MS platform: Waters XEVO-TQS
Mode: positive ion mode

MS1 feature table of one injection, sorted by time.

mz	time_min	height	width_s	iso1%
164.658	4.48	1.0e7	41	-
577.748	4.48	8.6e6	22	-
181.367	4.48	8.5e6	25	-
666.528	4.48	6.4e6	19	-
684.387	4.48	6.1e6	16	-
534.221	4.53	9.7e6	22	-
798.447	4.53	9.2e6	19	-
709.862	4.53	8.9e6	22	-
710.438	4.53	7.7e6	16	-
401.779	4.53	6.5e6	13	-
446.013	4.59	9.4e6	16	-
533.837	4.59	9.4e6	22	-
490.053	4.59	9.3e6	22	-
666.080	4.59	8.9e6	22	-
489.925	4.59	8.6e6	19	-
754.218	4.59	8.5e6	19	-
489.797	4.59	8.2e6	22	-
490.437	4.59	7.8e6	19	-
683.746	4.59	7.1e6	22	-
542.350	4.59	6.9e6	19	-
710.374	4.59	6.9e6	22	-
754.154	4.59	6.8e6	19	-
460.672	4.59	6.3e6	25	-
445.949	4.59	6.2e6	16	-
446.333	4.59	6.1e6	16	-
578.580	4.59	6.0e6	19	-
622.106	4.64	1.1e7	22	-
117.793	4.64	1.1e7	54	-
666.016	4.64	1.1e7	22	-
577.940	4.64	9.5e6	22	-
490.245	4.64	9.2e6	19	-
117.665	4.64	9.0e6	22	-
684.130	4.64	8.7e6	25	-
710.310	4.64	8.6e6	22	-
578.452	4.64	8.5e6	22	-
622.490	4.64	7.9e6	19	-
445.885	4.64	7.0e6	16	-
757.547	4.64	6.8e6	22	-
758.379	4.64	6.7e6	19	-
758.763	4.64	6.4e6	25	-
